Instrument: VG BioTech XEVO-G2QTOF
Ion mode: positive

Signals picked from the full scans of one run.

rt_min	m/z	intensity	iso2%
9.46	142.121	2.8e2	-
9.46	147.931	2.9e2	-
9.46	141.982	2.8e2	-
9.47	255.235	3.0e2	-
9.47	186.979	3.5e2	-
9.49	141.985	3.0e2	-
9.51	142.122	3.6e2	-
9.51	141.982	3.0e2	-
9.51	281.249	3.0e2	-
9.52	163.036	3.0e2	-
9.53	140.995	3.4e2	-
9.53	186.981	4.2e2	-
9.54	112.520	4.0e2	-
9.55	279.229	3.2e2	-
9.55	141.981	3.0e2	-
9.55	255.233	3.8e2	-
9.55	140.997	3.8e2	-
9.55	158.964	2.9e2	-
9.56	141.984	4.2e2	-
9.56	163.039	3.6e2	-
9.56	110.021	3.5e2	-
9.57	113.017	4.0e2	-
9.58	163.037	2.7e2	-
9.58	255.233	3.6e2	-
9.58	112.519	3.3e2	-
9.58	279.230	3.1e2	-
9.59	184.992	3.5e2	-
9.59	186.980	3.9e2	-
9.59	158.960	3.3e2	-
9.59	141.984	3.5e2	-
9.60	354.410	5.9e2	-
9.61	140.997	2.9e2	-
9.61	186.976	3.4e2	-
9.61	140.994	3.1e2	-
9.61	90.509	3.3e2	-
9.62	279.233	3.8e2	-
9.64	354.404	3.6e2	-
9.64	255.235	4.4e2	-
9.67	281.246	3.0e2	-
9.67	186.979	2.9e2	-
9.67	142.123	4.6e2	-
9.70	91.503	2.8e2	-
9.70	255.230	4.0e2	-
9.71	186.978	3.5e2	-
9.71	130.052	2.9e2	-
9.72	147.930	3.1e2	-
9.72	90.505	6.5e2	-
9.72	223.988	2.9e2	-
9.73	113.017	3.6e2	-
9.74	163.040	3.9e2	-
9.74	90.501	2.8e2	-
9.74	142.122	3.2e2	-
9.75	111.520	6.3e2	-
9.75	255.233	4.3e2	-
9.75	279.233	3.0e2	-
9.75	112.518	3.6e2	-
9.75	141.984	2.8e2	-
9.75	223.989	2.8e2	-
9.76	91.503	3.6e2	-
9.78	186.981	4.7e2	-
9.80	163.040	2.8e2	-
9.81	142.122	4.1e2	-
9.81	112.520	4.4e2	-
9.81	139.990	4.4e2	-
9.82	147.930	3.0e2	-
9.83	141.981	3.4e2	-
9.83	91.502	2.8e2	-
9.83	279.230	3.8e2	-
9.83	90.508	4.5e2	-
9.83	281.244	3.2e2	-
9.83	156.991	3.4e2	-
9.84	141.983	3.8e2	-
9.84	147.932	2.9e2	-
9.86	140.996	2.8e2	-
9.86	255.229	3.5e2	-
9.86	255.232	5.8e2	-
9.86	223.989	2.9e2	-
9.86	156.992	2.8e2	-
9.90	110.020	3.0e2	-
9.90	141.982	4.0e2	-
9.90	112.519	4.0e2	-
9.91	91.504	3.1e2	-
9.91	284.912	2.9e2	-
9.91	255.233	4.0e2	-
9.92	112.517	3.5e2	-
9.92	91.501	3.4e2	-
9.92	131.533	3.4e2	-
9.92	283.264	3.0e2	-
9.93	281.250	3.3e2	-
9.93	113.016	4.3e2	-
9.95	284.912	2.9e2	-
9.95	142.123	3.8e2	-
9.97	186.983	4.9e2	-
9.98	190.957	2.7e2	-
9.99	283.262	3.3e2	-
9.99	255.231	2.9e2	-
10.00	142.125	3.2e2	-
10.01	223.992	4.5e2	-
10.01	140.995	3.7e2	-
10.02	149.022	5.7e2	-
10.04	112.517	3.3e2	-
10.04	255.233	2.8e2	-
10.04	110.022	2.9e2	-
10.05	163.038	2.9e2	-
10.05	188.962	3.0e2	-
10.05	186.982	6.3e2	-
10.05	140.994	2.8e2	-
10.06	141.984	3.4e2	-
10.06	110.017	3.3e2	-
10.06	91.503	4.0e2	-
10.07	283.265	3.8e2	-
10.07	186.979	3.8e2	-
10.07	279.159	4.4e2	-
10.08	223.988	4.6e2	-
10.08	186.983	2.9e2	-
10.10	113.017	5.0e2	-
10.10	223.986	3.5e2	-
10.11	156.991	2.9e2	-
10.12	186.982	5.2e2	-
10.12	283.263	4.9e2	-
10.12	91.503	3.1e2	-
10.13	148.063	2.8e2	-
10.13	131.534	3.5e2	-
10.14	112.518	4.2e2	-
10.14	130.051	2.8e2	-
10.15	141.984	2.9e2	-
10.15	140.998	2.8e2	-
10.15	223.989	4.9e2	-
10.15	91.503	2.8e2	-
10.16	142.123	6.9e2	-
10.16	186.985	4.0e2	-
10.16	149.021	5.8e2	-
10.17	90.506	6.9e2	-
10.17	141.981	2.9e2	-
10.18	131.533	3.2e2	-
10.18	186.979	3.6e2	-
10.18	147.930	2.9e2	-
10.18	283.265	5.0e2	-
10.19	163.040	4.7e2	-
10.19	112.519	3.9e2	-
10.20	130.050	3.1e2	-
10.21	140.995	3.4e2	-
10.21	94.045	2.8e2	-
10.21	283.267	5.9e2	-
10.22	163.035	3.8e2	-
10.22	130.051	3.1e2	-
10.22	223.988	3.9e2	-
10.23	224.164	2.8e2	-
10.24	141.982	3.9e2	-
10.25	91.503	5.0e2	-
10.25	255.234	3.2e2	-
10.25	140.994	4.3e2	-
10.25	149.025	3.0e2	-
10.26	186.981	3.9e2	-
10.27	91.502	3.0e2	-
10.28	255.229	3.0e2	-
10.29	110.020	2.9e2	-
10.29	182.963	2.8e2	-
10.29	113.017	3.8e2	-
10.30	223.990	5.1e2	-
10.30	90.506	6.9e2	-
10.30	186.985	2.9e2	-
10.31	91.502	3.3e2	-
10.32	297.237	2.8e2	-
10.32	141.984	3.8e2	-
10.32	163.039	3.6e2	-
10.33	182.958	2.7e2	-
10.33	140.994	3.2e2	-
10.34	186.982	3.9e2	-
10.35	91.504	3.6e2	-
10.35	188.958	2.8e2	-
10.36	91.503	3.6e2	-
10.36	140.995	3.1e2	-
10.37	190.962	3.0e2	-
10.37	223.986	3.4e2	-
10.38	131.533	3.1e2	-
10.39	223.990	4.8e2	-
10.41	142.123	6.5e2	-
10.41	186.981	4.8e2	-
10.41	141.982	3.7e2	-
10.41	279.232	2.8e2	-
10.42	130.049	4.2e2	-
10.42	267.268	2.8e2	-
10.42	284.911	2.8e2	-
10.42	90.501	3.4e2	-
10.42	195.994	2.8e2	-
10.43	131.533	3.3e2	-
10.43	91.503	3.1e2	-
10.45	163.037	3.0e2	-
10.45	173.129	3.6e2	-
10.45	130.050	3.9e2	-
10.46	281.248	3.2e2	-
10.46	255.220	3.2e2	-
10.47	223.989	5.0e2	-
10.47	112.519	4.6e2	-
10.47	173.133	5.3e2	-
10.48	255.206	3.3e2	-
10.48	255.235	2.9e2	-
10.48	90.511	2.8e2	-
10.48	301.219	4.0e2	-
10.48	111.521	7.0e2	-
10.48	186.979	4.7e2	-
10.48	163.040	3.8e2	-
10.49	223.990	5.7e2	-
10.49	91.506	2.8e2	-
10.49	140.995	4.0e2	-
10.50	173.129	2.8e2	-
10.50	186.981	4.0e2	-
10.50	111.523	6.0e2	-
10.50	91.504	4.6e2	-
10.51	223.985	4.8e2	-
10.51	131.533	3.8e2	-
10.53	141.983	3.9e2	-
10.55	112.518	3.8e2	-
10.56	267.268	4.5e2	-
10.56	141.981	2.8e2	-
10.57	184.978	2.8e2	-
10.57	186.984	3.5e2	-
10.58	110.021	3.3e2	-
10.59	156.989	3.0e2	-
10.59	131.534	3.0e2	-
10.59	182.961	3.3e2	-
10.59	255.232	2.9e2	-
10.61	142.123	3.1e2	-
10.62	223.992	3.6e2	-
10.62	142.120	2.9e2	-
10.62	141.982	3.3e2	-
10.62	267.267	3.5e2	-
10.63	186.982	4.2e2	-
10.63	255.230	3.2e2	-
10.64	111.521	6.6e2	-
10.64	223.986	5.0e2	-
10.65	142.124	4.0e2	-
10.65	267.267	3.4e2	-
10.65	182.963	3.0e2	-
10.65	223.992	4.0e2	-
10.65	90.506	6.4e2	-
10.65	112.521	2.9e2	-
10.68	286.907	3.5e2	-
10.68	182.961	2.9e2	-
10.69	267.269	3.8e2	-
10.69	223.987	4.5e2	-
10.69	140.994	4.6e2	-
10.70	267.271	3.8e2	-
10.70	90.503	4.2e2	-
10.71	156.990	2.8e2	-
10.71	186.981	6.1e2	-
10.71	91.500	4.5e2	-
10.72	284.912	4.6e2	-
10.73	283.267	5.2e2	-
10.73	112.518	4.5e2	-
10.73	131.533	3.4e2	-
10.73	267.262	2.9e2	-
10.74	91.503	3.7e2	-
10.74	186.981	5.6e2	-
10.74	112.521	3.2e2	-
10.75	113.016	7.0e2	-
10.75	141.983	4.2e2	-
10.76	190.957	3.2e2	-
10.77	188.956	2.8e2	-
10.78	90.506	4.1e2	-
10.78	267.268	6.8e2	-
10.78	255.230	3.3e2	-
10.80	267.273	6.9e2	-
10.82	224.169	3.1e2	-
10.82	297.236	2.8e2	-
10.83	281.246	5.7e2	-
10.83	284.268	3.9e2	-
10.83	188.957	4.8e2	-
10.84	147.933	3.9e2	-
10.85	297.236	3.1e2	-
10.85	263.234	4.6e2	-
10.86	281.258	4.1e2	-
10.87	227.200	5.6e2	-
10.87	137.133	2.8e2	-
10.87	297.248	3.9e2	-
10.88	249.259	6.2e2	-
10.88	482.408	3.8e2	-
10.88	247.242	3.4e2	-
10.88	128.105	3.5e2	-
10.88	171.152	2.9e2	-
10.88	547.355	2.9e2	-
10.89	263.240	4.5e2	-
10.89	465.375	4.3e2	-
10.89	570.459	3.6e2	-
10.89	227.202	3.4e2	-
10.89	259.204	2.9e2	-
10.89	279.232	6.8e2	-
10.89	591.389	3.3e2	-
10.89	97.101	3.2e2	-
10.89	213.225	2.9e2	-
10.89	241.216	2.8e2	-
10.89	503.337	7.1e2	-
10.89	526.430	4.1e2	-
10.89	153.138	3.3e2	-
10.89	482.400	4.9e2	-
10.89	547.362	3.9e2	-
10.89	381.076	2.9e2	-
10.90	422.392	3.8e2	-
10.90	459.316	5.9e2	-
10.90	279.240	4.0e2	-
10.90	459.308	5.3e2	-
10.90	352.320	4.0e2	-
10.90	282.250	3.3e2	-
10.90	265.252	5.7e2	-
10.90	263.234	5.3e2	-
10.90	282.276	2.9e2	-
10.90	111.116	2.8e2	-
10.91	422.381	4.6e2	-
10.91	109.101	4.4e2	-
10.93	371.256	3.9e2	-
10.93	279.163	2.8e2	-
10.93	299.257	4.1e2	-
10.93	547.369	4.0e2	-
10.93	235.206	3.3e2	-
10.93	373.254	3.2e2	-
10.93	235.132	3.0e2	-
10.93	300.284	2.9e2	-
10.93	352.320	6.0e2	-
10.93	128.107	4.8e2	-
10.93	213.223	3.0e2	-
10.93	282.283	2.9e2	-
10.93	411.216	3.6e2	-
10.93	438.386	3.4e2	-
10.94	151.096	3.4e2	-
10.94	280.269	4.5e2	-
10.94	635.410	4.0e2	-
10.94	570.453	4.6e2	-
10.94	300.294	3.3e2	-
10.94	239.150	2.7e2	-
10.95	187.127	3.5e2	-
10.95	503.333	6.5e2	-
10.95	465.375	4.6e2	-
10.95	526.432	4.3e2	-
10.95	247.246	2.9e2	-
10.95	658.517	2.8e2	-
10.95	421.350	7.2e2	-
10.95	240.163	5.5e2	-
10.95	282.255	4.6e2	-
10.95	265.253	4.4e2	-
10.95	268.083	4.4e2	-
10.95	223.990	3.5e2	-
10.95	182.981	2.9e2	-
10.96	279.233	7.2e2	-
10.96	371.252	4.4e2	-
10.96	250.261	2.8e2	-
10.96	547.359	5.1e2	-
10.96	354.406	3.1e2	-
10.96	679.448	2.8e2	-
10.96	438.376	5.3e2	-
10.96	421.362	3.6e2	-
10.96	293.210	3.1e2	-
10.96	526.423	3.8e2	-
10.96	241.213	3.7e2	-
10.96	279.095	3.4e2	-
10.96	371.258	4.9e2	-
10.96	422.384	3.7e2	-
10.96	268.080	3.6e2	-
10.96	104.106	2.9e2	-
10.97	153.127	6.0e2	-
10.97	415.284	4.6e2	-
10.97	254.156	3.0e2	-
10.97	421.347	7.2e2	-
10.97	378.327	4.1e2	-
10.97	241.216	3.4e2	-
10.97	265.251	4.9e2	-
10.97	438.387	3.2e2	-
10.97	482.405	6.4e2	-
10.97	333.297	6.0e2	-
10.97	503.347	4.0e2	-
10.97	187.130	2.9e2	-
10.98	235.135	4.0e2	-
10.98	158.151	2.8e2	-
10.98	422.379	4.1e2	-
10.98	547.368	3.8e2	-
10.98	151.094	3.3e2	-
10.98	223.989	3.1e2	-
10.98	503.334	6.8e2	-
10.98	371.263	3.2e2	-
10.98	251.187	2.8e2	-
10.98	237.223	2.8e2	-
10.99	124.085	4.7e2	-
10.99	179.069	4.2e2	-
10.99	466.402	3.0e2	-
10.99	195.123	3.2e2	-
10.99	415.278	7.1e2	-
10.99	459.316	5.6e2	-
10.99	295.229	5.0e2	-
10.99	675.258	2.9e2	-
11.00	227.198	4.0e2	-
11.00	371.258	3.2e2	-
11.00	255.236	4.7e2	-
11.00	638.306	3.3e2	-
11.00	104.110	3.0e2	-
11.00	112.019	3.8e2	-
11.01	356.358	3.4e2	-
11.01	240.158	6.8e2	-
11.01	391.287	4.2e2	-
11.01	282.255	3.5e2	-
11.01	549.177	2.8e2	-
